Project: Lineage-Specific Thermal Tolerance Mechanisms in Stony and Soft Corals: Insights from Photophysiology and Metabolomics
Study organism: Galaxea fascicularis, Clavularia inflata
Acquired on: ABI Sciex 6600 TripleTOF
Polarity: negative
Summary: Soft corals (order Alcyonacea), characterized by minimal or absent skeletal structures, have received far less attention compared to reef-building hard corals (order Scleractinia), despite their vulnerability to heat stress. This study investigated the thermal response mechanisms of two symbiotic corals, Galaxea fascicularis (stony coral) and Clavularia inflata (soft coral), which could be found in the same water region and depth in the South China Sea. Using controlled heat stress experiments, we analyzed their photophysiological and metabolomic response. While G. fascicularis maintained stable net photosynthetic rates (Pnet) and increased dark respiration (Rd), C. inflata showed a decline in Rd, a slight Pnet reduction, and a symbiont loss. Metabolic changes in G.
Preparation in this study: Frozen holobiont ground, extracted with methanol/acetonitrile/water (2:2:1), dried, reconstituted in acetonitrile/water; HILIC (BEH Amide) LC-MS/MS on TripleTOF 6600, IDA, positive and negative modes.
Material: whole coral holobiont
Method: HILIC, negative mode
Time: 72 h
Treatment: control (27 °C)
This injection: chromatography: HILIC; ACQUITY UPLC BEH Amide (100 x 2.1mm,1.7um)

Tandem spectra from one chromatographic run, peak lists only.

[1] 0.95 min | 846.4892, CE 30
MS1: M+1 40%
strong (>30%): 750.540 752.562
medium (5-30%): 564.329

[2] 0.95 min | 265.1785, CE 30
strong (>30%): 78.919 96.959
medium (5-30%): 61.988 113.097
weak (<5%): 139.059

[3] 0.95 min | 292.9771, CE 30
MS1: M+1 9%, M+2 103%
strong (>30%): 78.919

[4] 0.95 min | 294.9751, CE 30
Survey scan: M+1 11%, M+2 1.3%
strong (>30%): 80.917

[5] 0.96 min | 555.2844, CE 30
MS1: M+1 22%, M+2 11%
strong (>30%): 555.284
weak (<5%): 553.531

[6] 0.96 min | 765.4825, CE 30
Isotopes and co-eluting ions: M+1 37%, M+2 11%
strong (>30%): 765.483
weak (<5%): 555.290

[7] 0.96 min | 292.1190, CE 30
strong (>30%): 79.957 80.915 80.967 124.004
medium (5-30%): 59.015 78.918 106.983 124.016

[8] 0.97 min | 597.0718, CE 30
strong (>30%): 78.919 80.915 248.056 277.111 301.218 392.098 536.296 597.074
medium (5-30%): 112.039 123.011 137.025 204.025 250.070 258.063 265.111 279.053 339.126 346.092 373.111 393.247 421.266
weak (<5%): 253.093

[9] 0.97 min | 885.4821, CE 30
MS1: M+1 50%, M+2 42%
strong (>30%): 885.483
weak (<5%): 80.919 117.021 708.507 709.520 752.534 752.575 765.469 767.576 791.544 865.517 865.545

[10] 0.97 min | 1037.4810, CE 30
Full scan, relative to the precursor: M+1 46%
strong (>30%): 1037.480
medium (5-30%): 78.919
weak (<5%): 80.916 885.498 885.534 1034.156

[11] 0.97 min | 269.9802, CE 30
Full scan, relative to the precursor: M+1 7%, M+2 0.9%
strong (>30%): 80.918

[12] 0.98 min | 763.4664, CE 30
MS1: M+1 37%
strong (>30%): 763.469
weak (<5%): 763.800

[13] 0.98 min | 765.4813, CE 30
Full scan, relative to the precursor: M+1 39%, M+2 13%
strong (>30%): 765.484
weak (<5%): 763.046 763.470

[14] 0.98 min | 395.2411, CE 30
strong (>30%): 80.917
medium (5-30%): 78.921 112.040 229.129 248.980 297.225
weak (<5%): 95.047 117.025 139.043 180.852 183.094 196.057 207.136 247.130 265.141

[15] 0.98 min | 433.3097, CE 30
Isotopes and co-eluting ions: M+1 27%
strong (>30%): 433.308
medium (5-30%): 80.917 226.036
weak (<5%): 78.919 78.963 117.019

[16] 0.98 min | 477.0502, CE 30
strong (>30%): 78.919
medium (5-30%): 80.916
weak (<5%): 112.039 117.017 433.300

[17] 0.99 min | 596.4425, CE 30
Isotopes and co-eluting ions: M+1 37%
strong (>30%): 596.445
weak (<5%): 78.918 78.959 80.921 210.010 250.075 392.099 405.267 407.284 594.548

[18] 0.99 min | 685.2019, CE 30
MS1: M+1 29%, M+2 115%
strong (>30%): 561.253 685.202
medium (5-30%): 78.919

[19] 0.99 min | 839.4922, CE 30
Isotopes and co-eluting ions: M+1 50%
strong (>30%): 839.499
weak (<5%): 743.554 745.558 745.580 757.506 765.558 771.521

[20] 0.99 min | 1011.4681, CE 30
strong (>30%): 1011.477
medium (5-30%): 78.919 80.916 839.484

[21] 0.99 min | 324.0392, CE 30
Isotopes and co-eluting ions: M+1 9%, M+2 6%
strong (>30%): 80.965
medium (5-30%): 78.919 167.035

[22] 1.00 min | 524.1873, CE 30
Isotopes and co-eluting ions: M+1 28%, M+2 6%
strong (>30%): 156.066 335.223
medium (5-30%): 124.041 143.034 250.066 273.214 317.214 331.258 395.243 467.247
weak (<5%): 80.918 97.026 112.041 126.056 161.049 231.056 236.056 254.098 331.274

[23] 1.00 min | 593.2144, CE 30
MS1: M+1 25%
strong (>30%): 80.917
medium (5-30%): 78.918 550.315 566.336 566.362

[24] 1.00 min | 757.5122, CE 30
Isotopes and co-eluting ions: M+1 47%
strong (>30%): 757.517
weak (<5%): 521.289 755.103

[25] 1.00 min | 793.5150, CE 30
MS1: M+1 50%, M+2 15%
strong (>30%): 793.518
weak (<5%): 757.509 757.533

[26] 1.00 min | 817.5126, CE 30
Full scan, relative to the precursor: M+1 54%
strong (>30%): 817.517
weak (<5%): 743.540 793.479 793.515 814.897

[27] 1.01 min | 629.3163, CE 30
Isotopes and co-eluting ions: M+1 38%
strong (>30%): 89.025 117.018
medium (5-30%): 45.034 78.920 80.917 275.201

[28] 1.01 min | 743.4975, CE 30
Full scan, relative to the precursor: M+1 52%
strong (>30%): 743.496
weak (<5%): 253.218 481.253 507.274 614.432 741.130

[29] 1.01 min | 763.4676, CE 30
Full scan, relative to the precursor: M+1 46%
strong (>30%): 763.469

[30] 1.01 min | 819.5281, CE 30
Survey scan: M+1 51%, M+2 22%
strong (>30%): 819.528
weak (<5%): 763.456 763.480
